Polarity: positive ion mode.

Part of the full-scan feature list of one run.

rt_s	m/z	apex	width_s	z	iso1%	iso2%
917	601.550	7.6e1	9	-	-	-
917	559.134	7.5e1	6	-	-	-
917	680.644	6.5e1	4	-	-	-
917	597.496	6.0e1	7	-	-	-
917	472.389	4.8e1	7	-	-	-
917	539.144	4.3e1	5	-	-	-
918	479.439	1.4e2	43	-	-	-
918	519.144	1.2e2	7	-	-	-
918	658.512	1.2e2	16	-	-	-
918	660.637	1.0e2	4	-	-	-
918	654.591	7.6e1	4	-	-	-
918	671.617	6.9e1	8	-	-	-
918	486.507	6.2e1	11	-	-	-
918	457.348	5.6e1	8	-	-	-
918	441.351	5.5e1	4	-	-	-
918	373.104	1.6e2	5	1	30	-
918	284.916	1.1e2	9	-	-	-
918	485.489	1.0e2	6	-	-	-
918	603.552	9.4e1	3	-	-	-
918	778.509	9.1e1	5	1	64	34
918	461.384	7.7e1	6	-	-	-
918	460.390	7.4e1	4	-	-	-
918	439.405	6.9e1	4	-	-	-
918	391.296	6.4e1	6	-	-	-
918	458.470	5.9e1	7	-	-	-
918	783.455	5.5e1	4	-	-	-
918	538.154	5.3e1	7	-	-	-
918	355.077	4.1e1	5	-	-	-
919	577.548	1.2e2	12	-	-	-
919	592.270	1.2e2	7	-	-	-
919	573.514	1.1e2	9	-	-	-
919	569.194	9.6e1	6	-	-	-
919	537.151	8.9e1	7	-	-	-
919	568.478	7.6e1	6	-	-	-
919	569.579	6.9e1	7	-	-	-
919	581.429	6.9e1	3	-	-	-
919	629.478	6.0e1	7	-	-	-
919	513.415	6.0e1	6	-	-	-
919	560.137	5.0e1	4	-	-	-
919	415.313	4.4e1	3	-	-	-
919	561.130	3.9e1	4	-	-	-
919	474.405	9.5e1	29	-	-	-
919	335.278	8.7e1	8	-	-	-
919	527.438	7.6e1	6	-	-	-
919	520.143	7.2e1	4	-	-	-
919	613.550	6.7e1	5	-	-	-
919	419.340	6.5e1	6	-	-	-
919	790.597	5.7e1	18	-	-	-
919	521.134	5.1e1	5	-	-	-
919	494.820	4.8e1	5	-	-	-
919	398.376	4.1e1	4	-	-	-
920	465.415	1.3e2	10	-	-	-
920	557.478	1.0e2	26	-	-	-
920	658.623	9.4e1	18	-	-	-
920	527.425	8.1e1	9	-	-	-
920	433.349	6.7e1	6	-	-	-
920	425.379	6.6e1	3	-	-	-
920	610.517	6.2e1	9	-	-	-
920	760.557	4.5e1	5	-	-	-
920	598.521	1.4e2	6	-	-	-
920	112.522	1.3e2	46	-	-	-
920	469.456	1.3e2	32	-	-	-
920	110.022	1.0e2	51	-	-	-
920	595.599	9.8e1	3	-	-	-
920	512.407	8.0e1	9	-	-	-
920	600.450	6.8e1	5	-	-	-
920	146.986	5.9e1	3	-	-	-
920	444.355	4.8e1	9	-	-	-
920	111.329	4.6e1	21	-	-	-
920	224.996	3.9e1	15	-	-	-
921	561.517	1.5e2	14	-	-	-
921	600.545	1.4e2	5	-	-	-
921	610.623	1.3e2	8	-	-	-
921	484.381	1.2e2	4	-	-	-
921	599.514	9.9e1	4	-	-	-
921	499.510	8.5e1	3	-	-	-
921	652.674	6.4e1	9	-	-	-
921	638.553	5.0e1	6	-	-	-
921	625.655	4.8e1	7	-	-	-
921	418.346	4.0e1	5	-	-	-
921	554.557	1.7e2	6	-	-	-
921	642.590	1.0e2	15	-	-	-
921	609.607	9.8e1	15	-	-	-
921	554.455	9.0e1	7	-	-	-
921	596.508	8.9e1	9	-	-	-
921	433.355	7.5e1	7	-	-	-
921	339.275	4.6e1	14	-	-	-
922	488.421	1.3e2	35	-	-	-
922	434.369	7.8e1	7	-	-	-
922	569.572	7.4e1	3	-	-	-
922	690.680	6.9e1	8	-	-	-
922	409.350	6.9e1	10	-	-	-
922	494.805	5.5e1	4	-	-	-
922	158.972	5.3e1	9	-	-	-
922	352.305	4.5e1	4	-	-	-
922	624.622	1.5e2	5	-	-	-
922	451.399	1.1e2	24	-	-	-
922	455.430	9.5e1	7	-	-	-
922	485.390	9.2e1	3	-	-	-
922	441.421	7.7e1	8	-	-	-
922	541.451	7.6e1	5	-	-	-
922	473.380	7.2e1	6	-	-	-
922	351.276	6.7e1	17	-	-	-
922	514.533	6.2e1	6	-	-	-
922	444.456	4.4e1	7	-	-	-
923	424.381	1.2e2	6	-	-	-
923	662.651	1.1e2	24	-	-	-
923	583.596	8.1e1	10	-	-	-
923	746.557	7.8e1	20	-	-	-
923	679.695	4.2e1	6	-	-	-
923	706.709	4.0e1	4	-	-	-
923	718.718	4.0e1	6	-	-	-
923	284.916	9.7e1	34	-	-	-
923	485.497	9.3e1	6	-	-	-
923	500.417	8.8e1	15	-	-	-
923	472.483	7.6e1	9	-	-	-
923	629.582	7.2e1	5	-	-	-
923	366.325	6.7e1	5	-	-	-
923	420.355	6.4e1	16	-	-	-
923	710.642	4.8e1	3	-	-	-
923	149.031	4.5e1	10	-	-	-
923	270.284	4.2e1	11	-	-	-
923	689.520	3.9e1	4	-	-	-
924	542.460	1.7e2	20	-	-	-
924	483.469	1.6e2	17	-	-	-
924	440.365	1.4e2	4	-	-	-
924	612.539	1.1e2	6	-	-	-
924	543.467	1.0e2	14	-	-	-
924	489.416	9.9e1	29	-	-	-
924	442.437	9.9e1	11	-	-	-
924	541.552	9.4e1	14	-	-	-
924	501.420	8.8e1	6	-	-	-
924	471.471	8.1e1	4	-	-	-
924	513.424	7.6e1	5	-	-	-
924	692.690	7.1e1	6	-	-	-
924	379.307	6.7e1	6	-	-	-
924	458.370	5.1e1	7	-	-	-
924	1000.614	4.3e1	4	-	-	-
924	185.994	3.9e1	16	-	-	-
924	484.387	1.7e2	40	1	50	-
924	514.436	1.1e2	28	-	-	-
924	499.507	9.6e1	10	-	-	-
924	501.405	8.6e1	5	-	-	-
924	443.338	6.7e1	6	-	-	-
924	678.253	4.3e1	6	-	-	-
925	628.569	1.5e2	8	-	-	-
925	529.447	1.3e2	6	-	-	-
925	633.604	9.4e1	24	-	-	-
925	349.270	4.8e1	5	-	-	-
925	354.302	4.5e1	4	-	-	-
925	815.489	1.3e2	5	1	52	-
925	100.015	1.0e2	47	-	-	-
925	601.541	8.7e1	4	-	-	-
925	513.412	7.5e1	6	-	-	-
925	542.565	7.1e1	9	-	-	-
925	101.511	5.6e1	48	-	-	-
925	339.274	5.6e1	4	-	-	-
925	431.335	5.5e1	8	-	-	-
925	669.598	4.3e1	4	-	-	-
926	467.431	1.6e2	4	-	-	-
926	410.359	1.3e2	41	-	-	-
926	477.416	1.1e2	8	-	-	-
926	451.403	8.7e1	6	-	-	-
926	335.285	7.8e1	5	-	-	-
926	486.496	7.4e1	14	-	-	-
926	394.345	6.7e1	16	-	-	-
926	338.343	5.6e1	5	-	-	-
926	547.506	1.7e2	6	-	-	-
926	621.608	1.2e2	6	-	-	-
926	512.417	1.0e2	9	-	-	-
926	527.542	9.7e1	5	-	-	-
926	543.457	9.3e1	4	-	-	-
926	678.672	8.8e1	5	-	-	-
926	698.627	8.7e1	10	-	-	-
926	426.409	8.2e1	6	-	-	-
926	582.473	7.7e1	9	-	-	-
926	145.962	7.6e1	35	-	-	-
926	661.640	6.8e1	9	-	-	-
927	141.000	1.7e2	61	-	-	-
927	513.520	1.1e2	16	-	-	-
927	585.506	1.1e2	4	-	-	-
927	623.626	1.1e2	7	-	-	-
927	670.624	9.1e1	4	-	-	-
927	461.392	7.6e1	5	-	-	-
927	637.632	6.5e1	4	-	-	-
927	556.584	5.3e1	6	-	-	-
927	710.627	4.8e1	4	-	-	-
928	600.542	1.7e2	6	-	-	-
928	598.524	1.5e2	4	-	-	-
928	656.592	1.1e2	19	-	-	-
928	475.400	1.0e2	14	-	-	-
928	702.538	9.6e1	15	-	-	-
928	439.394	8.3e1	13	-	-	-
928	446.368	7.4e1	15	-	-	-
928	409.358	6.8e1	5	-	-	-
928	686.532	4.5e1	4	-	-	-
928	415.311	4.1e1	4	-	-	-
928	567.559	1.4e2	12	-	-	-
928	658.627	1.1e2	8	-	-	-
928	626.563	1.1e2	11	-	-	-
